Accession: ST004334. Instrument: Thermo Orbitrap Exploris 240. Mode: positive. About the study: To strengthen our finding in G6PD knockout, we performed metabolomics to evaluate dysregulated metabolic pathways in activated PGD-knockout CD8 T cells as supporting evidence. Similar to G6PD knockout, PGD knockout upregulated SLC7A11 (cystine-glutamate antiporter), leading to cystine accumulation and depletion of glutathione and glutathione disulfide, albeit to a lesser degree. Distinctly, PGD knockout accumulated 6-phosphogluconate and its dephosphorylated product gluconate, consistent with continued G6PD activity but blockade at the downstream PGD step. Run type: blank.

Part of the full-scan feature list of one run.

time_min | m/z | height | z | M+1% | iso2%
1.24 | 157.130 | 1.8e4 | - | - | -
1.24 | 185.161 | 4.0e3 | - | - | -
1.24 | 213.123 | 3.7e3 | - | - | -
1.28 | 415.253 | 5.9e3 | - | - | -
1.28 | 184.177 | 4.8e3 | - | - | -
1.28 | 184.186 | 4.5e3 | - | - | -
1.28 | 132.105 | 4.1e3 | - | - | -
1.31 | 213.196 | 6.5e3 | - | - | -
1.31 | 123.116 | 4.0e3 | - | - | -
1.34 | 202.073 | 5.0e3 | - | - | -
1.37 | 239.142 | 1.9e4 | - | - | -
1.37 | 157.080 | 4.4e3 | - | - | -
1.47 | 372.231 | 5.0e3 | - | - | -
1.53 | 357.171 | 6.6e3 | - | - | -
1.53 | 283.098 | 5.7e3 | - | - | -
1.53 | 209.138 | 4.2e3 | - | - | -
1.53 | 226.179 | 4.1e3 | - | - | -
1.53 | 171.101 | 3.7e3 | - | - | -
1.57 | 155.106 | 4.6e3 | - | - | -
1.57 | 155.070 | 4.0e3 | - | - | -
1.60 | 240.172 | 6.8e3 | - | - | -
1.60 | 195.112 | 5.9e3 | - | - | -
1.60 | 158.585 | 4.9e3 | - | - | -
1.60 | 157.080 | 3.9e3 | - | - | -
1.63 | 420.832 | 4.4e3 | - | - | -
1.63 | 424.363 | 3.9e3 | - | - | -
1.66 | 395.919 | 3.9e3 | - | - | -
1.69 | 283.185 | 8.0e3 | - | - | -
1.69 | 122.099 | 5.9e3 | - | - | -
1.69 | 123.954 | 4.1e3 | - | - | -
1.69 | 362.949 | 3.7e3 | - | - | -
1.69 | 293.195 | 3.6e3 | - | - | -
1.73 | 200.183 | 5.4e3 | - | - | -
1.73 | 127.075 | 4.5e3 | - | - | -
1.73 | 179.042 | 4.5e3 | - | - | -
1.76 | 195.132 | 7.9e3 | - | - | -
1.76 | 179.154 | 7.9e3 | - | - | -
1.76 | 275.090 | 4.5e3 | - | - | -
1.76 | 164.078 | 3.9e3 | - | - | -
1.79 | 172.180 | 1.3e4 | - | - | -
1.79 | 408.874 | 4.0e3 | - | - | -
1.82 | 190.158 | 4.9e3 | - | - | -
1.82 | 300.141 | 4.2e3 | - | - | -
1.82 | 236.916 | 3.6e3 | - | - | -
1.86 | 248.100 | 5.6e3 | - | - | -
1.86 | 213.184 | 4.0e3 | - | - | -
1.89 | 241.154 | 1.1e4 | - | - | -
1.89 | 196.132 | 3.9e3 | - | - | -
1.89 | 332.188 | 3.6e3 | - | - | -
1.92 | 187.181 | 5.7e3 | - | - | -
1.92 | 164.995 | 4.5e3 | - | - | -
1.95 | 123.116 | 4.9e3 | - | - | -
1.99 | 131.070 | 6.0e3 | - | - | -
1.99 | 304.156 | 4.9e3 | - | - | -
1.99 | 194.117 | 4.6e3 | - | - | -
1.99 | 184.186 | 4.1e3 | - | - | -
1.99 | 132.105 | 3.7e3 | - | - | -
1.99 | 251.092 | 3.7e3 | - | - | -
2.02 | 491.292 | 8.9e4 | 1 | 29 | -
2.02 | 195.130 | 1.1e4 | - | - | -
2.02 | 513.273 | 9.1e3 | - | - | -
2.02 | 182.036 | 3.9e3 | - | - | -
2.05 | 475.296 | 7.5e4 | 1 | 24 | -
2.05 | 520.354 | 2.5e4 | - | - | -
2.05 | 533.350 | 2.4e4 | - | - | -
2.05 | 497.279 | 1.8e4 | - | - | -
2.05 | 419.234 | 1.3e4 | - | - | -
2.05 | 324.845 | 1.2e4 | - | - | -
2.05 | 326.843 | 5.7e3 | - | - | -
2.05 | 218.053 | 5.3e3 | - | - | -
2.05 | 254.937 | 4.3e3 | - | - | -
2.05 | 331.002 | 3.5e3 | - | - | -
2.08 | 181.122 | 4.3e3 | - | - | -
2.08 | 275.110 | 4.1e3 | - | - | -
2.11 | 139.125 | 2.5e4 | - | - | -
2.11 | 157.136 | 2.3e4 | - | - | -
2.11 | 144.986 | 7.3e3 | - | - | -
2.11 | 144.986 | 6.9e3 | - | - | -
2.15 | 139.127 | 1.2e4 | - | - | -
2.17 | 317.151 | 4.5e4 | - | - | -
2.17 | 144.138 | 3.8e4 | - | - | -
2.17 | 195.128 | 2.6e4 | - | - | -
2.17 | 157.130 | 2.0e4 | - | - | -
2.20 | 223.191 | 8.2e4 | - | - | -
2.20 | 952.302 | 6.8e4 | 1 | 94 | 81
2.20 | 965.297 | 5.4e4 | 1 | 82 | 69
2.20 | 251.223 | 5.2e4 | - | - | -
2.20 | 492.324 | 4.6e4 | - | - | -
2.20 | 211.199 | 4.1e4 | - | - | -
2.20 | 238.227 | 3.6e4 | - | - | -
2.20 | 255.111 | 3.3e4 | - | - | -
2.20 | 242.071 | 3.1e4 | - | - | -
2.20 | 204.994 | 2.8e4 | - | - | -
2.20 | 268.211 | 2.7e4 | - | - | -
2.20 | 224.175 | 2.4e4 | - | - | -
2.20 | 228.207 | 2.4e4 | - | - | -
2.20 | 186.196 | 2.3e4 | - | - | -
2.20 | 226.191 | 2.1e4 | - | - | -
2.20 | 211.180 | 2.1e4 | - | - | -
2.20 | 229.191 | 2.0e4 | - | - | -
2.20 | 312.238 | 1.9e4 | - | - | -
2.22 | 878.283 | 1.5e5 | 1 | 74 | 56
2.22 | 817.260 | 1.5e5 | 1 | 74 | 55
2.22 | 691.315 | 1.4e5 | 1 | 26 | -
2.22 | 777.571 | 1.0e5 | 1 | 56 | -
2.22 | 891.278 | 9.7e4 | 1 | 75 | 52
2.22 | 510.536 | 9.6e4 | - | - | -
2.22 | 924.270 | 8.5e4 | 1 | 87 | 66
2.22 | 752.539 | 8.5e4 | - | - | -
2.22 | 698.500 | 7.9e4 | 1 | 49 | -
2.22 | 538.567 | 6.6e4 | - | - | -
2.22 | 733.325 | 6.1e4 | - | - | -
2.22 | 747.377 | 5.2e4 | - | - | -
2.22 | 735.341 | 4.9e4 | - | - | -
2.22 | 794.549 | 4.8e4 | - | - | -
2.22 | 707.311 | 4.0e4 | - | - | -
2.22 | 726.531 | 3.8e4 | - | - | -
2.22 | 750.352 | 3.7e4 | - | - | -
2.22 | 193.143 | 3.5e4 | - | - | -
2.22 | 773.539 | 3.1e4 | - | - | -
2.22 | 476.307 | 2.7e4 | - | - | -
2.22 | 304.175 | 2.6e4 | - | - | -
2.22 | 322.910 | 2.4e4 | - | - | -
2.24 | 121.966 | 1.4e5 | - | - | -
2.24 | 646.257 | 1.2e5 | - | - | -
2.24 | 695.360 | 1.1e5 | - | - | -
2.24 | 688.267 | 8.8e4 | - | - | -
2.24 | 704.310 | 8.6e4 | - | - | -
2.24 | 746.321 | 7.6e4 | - | - | -
2.24 | 442.403 | 7.0e4 | - | - | -
2.24 | 482.505 | 6.5e4 | - | - | -
2.24 | 696.270 | 6.3e4 | - | - | -
2.24 | 497.541 | 6.2e4 | - | - | -
2.24 | 764.331 | 6.2e4 | - | - | -
2.24 | 652.450 | 5.2e4 | - | - | -
2.24 | 701.411 | 5.1e4 | - | - | -
2.24 | 469.509 | 4.6e4 | - | - | -
2.24 | 257.178 | 4.6e4 | - | - | -
2.24 | 493.423 | 4.2e4 | - | - | -
2.24 | 751.336 | 4.2e4 | - | - | -
2.24 | 748.336 | 4.1e4 | - | - | -
2.24 | 705.294 | 4.0e4 | - | - | -
2.24 | 711.496 | 3.8e4 | - | - | -
2.24 | 520.434 | 3.4e4 | - | - | -
2.24 | 168.123 | 3.4e4 | - | - | -
2.24 | 819.531 | 3.0e4 | - | - | -
2.26 | 548.301 | 1.3e5 | - | - | -
2.26 | 557.387 | 1.3e5 | - | - | -
2.26 | 637.305 | 1.3e5 | 1 | 33 | -
2.26 | 554.441 | 1.2e5 | - | - | -
2.26 | 410.436 | 8.8e4 | - | - | -
2.26 | 299.137 | 8.6e4 | - | - | -
2.26 | 537.485 | 8.6e4 | - | - | -
2.26 | 658.293 | 8.2e4 | - | - | -
2.26 | 477.428 | 7.1e4 | - | - | -
2.26 | 491.443 | 7.1e4 | - | - | -
2.26 | 519.139 | 6.9e4 | - | - | -
2.26 | 586.439 | 6.9e4 | - | - | -
2.26 | 672.273 | 6.4e4 | - | - | -
2.26 | 501.351 | 6.4e4 | - | - | -
2.26 | 523.470 | 6.1e4 | - | - | -
2.26 | 123.964 | 5.9e4 | - | - | -
2.26 | 692.299 | 5.7e4 | - | - | -
2.26 | 438.467 | 5.5e4 | - | - | -
2.26 | 572.423 | 5.5e4 | - | - | -
2.26 | 466.498 | 5.5e4 | - | - | -
2.26 | 460.364 | 4.9e4 | - | - | -
2.26 | 414.373 | 4.8e4 | - | - | -
2.26 | 513.350 | 4.8e4 | - | - | -
2.26 | 670.469 | 4.6e4 | - | - | -
2.26 | 494.494 | 4.5e4 | - | - | -
2.26 | 267.968 | 4.4e4 | - | - | -
2.26 | 524.540 | 4.3e4 | - | - | -
2.26 | 523.324 | 4.1e4 | - | - | -
2.26 | 421.402 | 4.0e4 | - | - | -
2.26 | 574.431 | 4.0e4 | - | - | -
2.26 | 522.525 | 3.9e4 | - | - | -
2.26 | 710.396 | 3.7e4 | - | - | -
2.26 | 420.332 | 3.6e4 | - | - | -
2.26 | 162.969 | 3.6e4 | - | - | -
2.26 | 530.376 | 3.5e4 | - | - | -
2.26 | 301.133 | 3.1e4 | - | - | -
2.28 | 396.384 | 1.1e5 | - | - | -
2.28 | 366.323 | 1.1e5 | - | - | -
2.28 | 505.447 | 1.1e5 | - | - | -
2.28 | 382.404 | 9.8e4 | - | - | -
2.28 | 479.444 | 8.7e4 | - | - | -
2.28 | 713.423 | 7.1e4 | - | - | -
2.28 | 473.318 | 6.8e4 | - | - | -
2.28 | 421.365 | 6.8e4 | - | - | -
2.28 | 255.268 | 6.6e4 | - | - | -
2.28 | 480.366 | 6.3e4 | - | - | -
2.28 | 515.329 | 6.0e4 | - | - | -
2.28 | 386.342 | 6.0e4 | - | - | -
2.28 | 457.287 | 5.8e4 | - | - | -
2.28 | 283.299 | 5.8e4 | - | - | -
2.28 | 336.297 | 5.5e4 | - | - | -
2.28 | 332.331 | 5.1e4 | - | - | -
2.28 | 695.548 | 5.0e4 | - | - | -
2.28 | 403.233 | 4.2e4 | - | - | -
2.28 | 269.966 | 4.1e4 | - | - | -
2.28 | 239.128 | 2.6e4 | - | - | -
2.29 | 423.381 | 1.4e5 | - | - | -
2.29 | 368.353 | 1.4e5 | - | - | -
2.29 | 440.410 | 1.3e5 | 1 | 30 | -
2.29 | 371.400 | 1.3e5 | - | - | -
2.29 | 370.379 | 1.2e5 | - | - | -
2.29 | 441.321 | 1.2e5 | - | - | -
2.29 | 382.368 | 1.1e5 | - | - | -
2.29 | 353.341 | 8.9e4 | - | - | -
2.29 | 384.395 | 7.9e4 | - | - | -
2.29 | 356.316 | 7.9e4 | - | - | -
2.29 | 358.332 | 7.6e4 | - | - | -
2.29 | 439.426 | 7.5e4 | - | - | -
2.29 | 708.475 | 7.3e4 | - | - | -
2.29 | 574.320 | 7.0e4 | - | - | -
2.29 | 304.300 | 6.8e4 | - | - | -
2.29 | 974.773 | 6.2e4 | - | - | -
2.29 | 468.441 | 6.1e4 | - | - | -
2.29 | 517.385 | 6.0e4 | - | - | -
2.29 | 318.316 | 6.0e4 | - | - | -
2.29 | 290.284 | 5.9e4 | - | - | -
2.29 | 364.357 | 5.7e4 | - | - | -
2.29 | 607.392 | 5.6e4 | - | - | -
2.29 | 360.326 | 5.5e4 | - | - | -
2.29 | 412.379 | 5.1e4 | - | - | -
2.29 | 374.363 | 4.6e4 | - | - | -
2.29 | 401.374 | 4.3e4 | - | - | -
2.29 | 352.357 | 4.1e4 | - | - | -
2.29 | 394.368 | 3.7e4 | - | - | -
2.29 | 192.138 | 3.4e4 | - | - | -
2.31 | 262.252 | 1.5e5 | - | - | -
2.31 | 297.279 | 1.4e5 | - | - | -
2.31 | 384.347 | 1.4e5 | - | - | -
2.31 | 343.368 | 1.4e5 | - | - | -
2.31 | 442.259 | 1.2e5 | - | - | -
2.31 | 615.347 | 1.1e5 | 1 | 42 | -
2.31 | 370.368 | 1.1e5 | - | - | -
2.31 | 354.337 | 1.0e5 | - | - | -
2.31 | 324.217 | 9.6e4 | - | - | -
2.31 | 323.292 | 8.9e4 | - | - | -
2.31 | 342.300 | 8.1e4 | - | - | -
2.31 | 324.326 | 7.4e4 | - | - | -
2.31 | 411.395 | 6.9e4 | - | - | -
2.31 | 512.286 | 6.7e4 | - | - | -
2.31 | 455.254 | 6.3e4 | - | - | -
2.31 | 276.268 | 6.1e4 | - | - | -
2.31 | 383.400 | 6.0e4 | - | - | -
2.31 | 663.416 | 5.9e4 | - | - | -
2.31 | 341.353 | 5.6e4 | - | - | -
2.31 | 334.297 | 3.8e4 | - | - | -
2.33 | 342.337 | 1.4e5 | - | - | -
2.33 | 255.231 | 1.2e5 | - | - | -
2.33 | 433.178 | 1.1e5 | - | - | -
2.33 | 451.375 | 1.0e5 | - | - | -
2.33 | 205.085 | 8.9e4 | - | - | -
2.33 | 298.082 | 8.6e4 | - | - | -
2.33 | 482.382 | 8.4e4 | - | - | -
2.33 | 281.051 | 7.5e4 | - | - | -
2.33 | 234.221 | 6.9e4 | - | - | -
2.33 | 504.390 | 6.3e4 | - | - | -
2.33 | 299.079 | 6.1e4 | - | - | -
2.33 | 274.252 | 5.5e4 | - | - | -
2.33 | 311.258 | 5.4e4 | - | - | -
2.33 | 462.416 | 5.3e4 | - | - | -
2.33 | 248.237 | 4.2e4 | - | - | -
2.33 | 329.154 | 3.9e4 | - | - | -
2.33 | 447.379 | 3.5e4 | - | - | -
2.33 | 506.530 | 3.2e4 | - | - | -
2.33 | 334.311 | 2.9e4 | - | - | -
2.35 | 314.305 | 1.2e5 | - | - | -
2.35 | 250.180 | 8.4e4 | - | - | -
2.35 | 326.306 | 6.8e4 | - | - | -
2.35 | 389.326 | 5.9e4 | - | - | -
2.35 | 540.427 | 4.9e4 | - | - | -
2.36 | 268.263 | 1.2e5 | - | - | -
2.36 | 348.347 | 1.2e5 | - | - | -
2.36 | 197.117 | 1.1e5 | - | - | -
2.36 | 312.290 | 9.4e4 | - | - | -
2.36 | 352.321 | 7.7e4 | - | - | -
2.36 | 488.265 | 6.3e4 | - | - | -
2.36 | 267.172 | 5.6e4 | - | - | -
2.38 | 295.260 | 1.5e5 | - | - | -
2.38 | 242.247 | 1.3e5 | - | - | -
2.38 | 220.169 | 1.2e5 | - | - | -
2.38 | 227.128 | 1.1e5 | - | - | -
2.38 | 329.353 | 9.8e4 | - | - | -
2.38 | 283.227 | 7.9e4 | - | - | -
2.38 | 444.275 | 7.2e4 | - | - | -
2.38 | 342.264 | 6.6e4 | - | - | -
2.38 | 506.442 | 6.6e4 | - | - | -
2.38 | 385.343 | 5.7e4 | - | - | -
2.40 | 255.195 | 1.5e5 | - | - | -
2.40 | 213.185 | 1.3e5 | - | - | -
2.40 | 406.353 | 1.2e5 | - | - | -
2.40 | 328.321 | 1.2e5 | - | - | -
2.40 | 320.316 | 1.1e5 | - | - | -
2.40 | 458.255 | 1.1e5 | - | - | -
2.40 | 443.336 | 1.0e5 | - | - | -
2.40 | 313.322 | 9.9e4 | - | - | -
2.40 | 246.221 | 9.0e4 | - | - | -
2.40 | 302.196 | 8.7e4 | - | - | -
2.40 | 399.310 | 8.7e4 | - | - | -
2.40 | 267.232 | 8.6e4 | - | - | -
2.40 | 178.986 | 8.4e4 | - | - | -
2.40 | 316.285 | 8.4e4 | - | - | -
2.40 | 300.253 | 8.3e4 | - | - | -
2.40 | 586.167 | 8.2e4 | - | - | -
2.40 | 356.279 | 8.0e4 | - | - | -
2.40 | 143.154 | 7.9e4 | - | - | -
2.40 | 164.970 | 7.8e4 | - | - | -
2.40 | 298.238 | 7.7e4 | - | - | -
2.40 | 298.274 | 7.6e4 | - | - | -
2.40 | 272.258 | 7.4e4 | - | - | -
2.40 | 347.316 | 7.2e4 | - | - | -
2.40 | 328.285 | 7.2e4 | - | - | -
2.40 | 314.269 | 6.8e4 | - | - | -
2.40 | 182.154 | 6.8e4 | - | - | -
2.40 | 281.247 | 6.7e4 | - | - | -
2.40 | 275.258 | 6.6e4 | - | - | -
2.40 | 192.174 | 6.4e4 | - | - | -
2.40 | 221.153 | 6.3e4 | - | - | -
2.40 | 215.127 | 5.6e4 | - | - | -
2.40 | 302.232 | 5.4e4 | - | - | -
2.40 | 241.216 | 5.0e4 | - | - | -
2.40 | 228.232 | 5.0e4 | - | - | -
2.41 | 775.554 | 1.4e5 | - | - | -
2.41 | 508.545 | 1.4e5 | 1 | 37 | -
2.41 | 167.143 | 1.4e5 | - | - | -
2.41 | 237.148 | 1.3e5 | - | - | -
2.41 | 750.517 | 1.2e5 | - | - | -
2.41 | 400.306 | 1.2e5 | - | - | -
2.41 | 254.248 | 1.1e5 | - | - | -
2.41 | 199.169 | 1.1e5 | - | - | -
2.41 | 123.117 | 1.1e5 | - | - | -
2.41 | 267.159 | 1.0e5 | - | - | -
2.41 | 223.169 | 9.8e4 | - | - | -
2.41 | 654.516 | 9.8e4 | - | - | -
2.41 | 538.567 | 9.6e4 | - | - | -
2.41 | 283.190 | 9.3e4 | - | - | -
2.41 | 225.148 | 8.8e4 | - | - | -
2.41 | 241.180 | 8.7e4 | - | - | -
2.41 | 212.212 | 8.5e4 | - | - | -
2.41 | 295.190 | 8.4e4 | - | - | -
2.41 | 247.227 | 8.3e4 | - | - | -
2.41 | 388.269 | 8.1e4 | - | - | -
2.41 | 525.572 | 7.8e4 | - | - | -
2.41 | 304.212 | 7.8e4 | - | - | -
2.41 | 272.138 | 7.4e4 | - | - | -
2.41 | 330.300 | 7.3e4 | - | - | -
2.41 | 255.159 | 7.2e4 | - | - | -
2.41 | 487.360 | 7.1e4 | - | - | -
2.41 | 186.952 | 7.1e4 | - | - | -
2.41 | 253.216 | 7.1e4 | - | - | -
2.41 | 281.211 | 7.0e4 | - | - | -
2.41 | 300.216 | 7.0e4 | - | - | -
2.41 | 193.002 | 6.9e4 | - | - | -
2.41 | 312.217 | 6.8e4 | - | - | -
2.41 | 428.337 | 6.6e4 | - | - | -
2.41 | 436.343 | 6.6e4 | - | - | -
2.41 | 121.101 | 6.4e4 | - | - | -
2.41 | 302.165 | 6.4e4 | - | - | -
2.41 | 360.239 | 5.9e4 | - | - | -
2.41 | 292.285 | 5.8e4 | - | - | -
2.41 | 272.222 | 5.8e4 | - | - | -
2.41 | 372.347 | 5.5e4 | - | - | -
2.41 | 300.289 | 5.4e4 | - | - | -
2.41 | 237.185 | 5.1e4 | - | - | -
2.41 | 149.132 | 4.6e4 | - | - | -
2.41 | 284.185 | 4.6e4 | - | - | -
2.41 | 140.107 | 4.4e4 | - | - | -
2.43 | 573.355 | 1.4e5 | - | - | -
2.43 | 553.327 | 1.2e5 | - | - | -
2.43 | 185.153 | 1.2e5 | - | - | -
2.43 | 226.159 | 1.2e5 | - | - | -
2.43 | 291.253 | 1.2e5 | - | - | -
2.43 | 525.297 | 1.1e5 | - | - | -
2.43 | 212.149 | 1.1e5 | - | - | -
2.43 | 345.231 | 9.7e4 | - | - | -
2.43 | 286.238 | 9.6e4 | - | - | -
2.43 | 670.510 | 9.6e4 | - | - | -
2.43 | 308.280 | 9.6e4 | - | - | -
2.43 | 648.391 | 9.1e4 | - | - | -
2.43 | 239.163 | 8.5e4 | - | - | -
2.43 | 204.174 | 7.9e4 | - | - | -
2.43 | 472.364 | 7.9e4 | - | - | -
2.43 | 406.280 | 7.6e4 | - | - | -
2.43 | 358.259 | 7.2e4 | - | - | -
2.43 | 258.170 | 7.2e4 | - | - | -
2.43 | 239.200 | 7.1e4 | - | - | -
2.43 | 256.190 | 6.9e4 | - | - | -
2.43 | 169.122 | 6.8e4 | - | - | -
2.43 | 486.284 | 6.5e4 | - | - | -
2.43 | 332.243 | 6.2e4 | - | - | -
2.43 | 304.248 | 6.1e4 | - | - | -
2.43 | 344.243 | 5.9e4 | - | - | -
2.43 | 610.185 | 5.9e4 | - | - | -
2.43 | 348.238 | 5.7e4 | - | - | -
2.43 | 179.106 | 5.3e4 | - | - | -
2.44 | 554.463 | 1.4e5 | - | - | -
